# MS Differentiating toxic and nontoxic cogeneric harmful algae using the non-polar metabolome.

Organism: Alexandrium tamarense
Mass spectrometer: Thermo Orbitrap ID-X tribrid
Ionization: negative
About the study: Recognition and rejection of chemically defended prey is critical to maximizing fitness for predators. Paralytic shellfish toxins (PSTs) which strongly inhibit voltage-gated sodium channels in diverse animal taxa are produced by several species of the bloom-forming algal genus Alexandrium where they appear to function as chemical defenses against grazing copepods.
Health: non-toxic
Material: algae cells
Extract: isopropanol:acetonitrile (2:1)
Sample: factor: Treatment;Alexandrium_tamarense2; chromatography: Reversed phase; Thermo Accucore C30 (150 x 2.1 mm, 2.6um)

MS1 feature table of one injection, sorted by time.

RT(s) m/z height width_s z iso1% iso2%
144 655.479 5.4e5 10 - - -
144 753.552 5.2e5 6 - - -
144 663.484 4.8e5 4 - - -
144 683.510 4.7e5 6 1 61 -
144 708.423 4.6e5 5 - - -
144 581.405 4.5e5 4 - - -
144 594.482 4.5e5 7 - - -
144 563.431 4.3e5 6 - - -
144 757.420 4.3e5 2 - - -
144 355.321 4.3e5 3 - - -
144 438.367 4.3e5 4 - - -
144 509.362 4.0e5 2 - - -
144 427.201 3.7e5 4 - - -
144 675.927 3.6e5 3 - - -
144 793.584 3.6e5 14 - - -
144 869.473 3.6e5 3 - - -
144 767.441 3.5e5 6 1 62 -
144 655.515 3.5e5 7 - - -
144 687.393 3.5e5 4 - - -
144 749.557 3.4e5 8 - - -
144 761.461 3.2e5 2 - - -
144 713.521 3.2e5 4 - - -
144 585.364 3.1e5 3 - - -
144 939.536 3.1e5 5 - - -
144 724.545 2.9e5 15 - - -
144 781.547 2.9e5 8 - - -
144 605.442 2.7e5 3 - - -
144 556.429 2.7e5 7 - - -
144 740.540 2.7e5 13 - - -
144 647.489 2.4e5 13 - - -
144 928.496 2.3e5 10 - - -
144 708.514 2.2e5 3 - - -
144 701.429 1.9e5 6 - - -
144 1019.559 9.3e5 9 1 64 29
144 521.422 9.2e5 4 1 42 -
144 883.510 8.7e5 3 1 62 -
144 405.265 7.2e5 3 - - -
144 430.195 6.7e5 4 1 34 -
144 577.447 5.9e5 4 - - -
144 805.488 5.6e5 4 - - -
144 894.541 5.5e5 7 - - -
144 618.377 4.9e5 2 - - -
144 853.543 4.8e5 3 - - -
144 787.426 4.6e5 3 - - -
144 533.422 4.6e5 5 - - -
144 173.435 4.5e5 7 - - -
144 765.552 3.9e5 6 - - -
144 767.532 3.6e5 11 - - -
144 856.579 3.5e5 5 - - -
144 553.389 3.5e5 3 - - -
144 784.427 3.3e5 3 - - -
144 905.530 3.2e5 4 - - -
144 580.429 3.2e5 6 - - -
144 413.364 2.9e5 4 - - -
144 545.363 2.9e5 5 - - -
144 779.462 2.3e5 6 - - -
144 823.594 2.3e5 11 - - -
144 482.430 2.2e5 9 - - -
144 341.269 2.2e5 3 - - -
145 742.430 9.0e5 3 - - -
145 665.500 8.8e5 6 1 51 -
145 611.489 8.5e5 6 - - -
145 653.500 7.6e5 17 1 47 -
145 679.515 7.4e5 6 - - -
145 921.526 7.2e5 4 1 60 -
145 525.454 5.9e5 6 - - -
145 709.526 5.5e5 6 1 57 -
145 591.463 5.5e5 6 - - -
145 481.333 5.5e5 2 - - -
145 549.417 5.2e5 5 - - -
145 399.312 4.8e5 3 - - -
145 677.499 4.7e5 4 - - -
145 325.184 4.6e5 4 - - -
145 751.537 3.9e5 7 - - -
145 493.427 3.8e5 5 - - -
145 649.468 3.8e5 6 - - -
145 607.421 3.4e5 4 - - -
145 610.440 3.0e5 22 - - -
145 645.476 2.9e5 4 - - -
145 691.515 2.7e5 7 - - -
145 821.579 2.2e5 9 - - -
145 590.369 9.1e5 3 1 37 -
145 645.437 9.0e5 3 - - -
145 621.473 8.7e5 6 1 34 -
145 685.435 8.0e5 4 1 47 -
145 681.401 7.0e5 4 1 38 -
145 675.425 6.2e5 4 - - -
145 667.479 5.8e5 13 - - -
145 883.590 5.7e5 4 - - -
145 495.443 5.4e5 4 - - -
145 584.461 5.2e5 7 - - -
145 721.526 5.0e5 6 - - -
145 609.400 4.9e5 3 - - -
145 1012.928 4.7e5 6 - - -
145 899.585 4.6e5 5 - - -
145 711.542 4.3e5 8 - - -
145 707.510 4.1e5 6 - - -
145 427.380 3.8e5 3 - - -
145 367.321 3.7e5 3 - - -
145 728.450 3.7e5 3 - - -
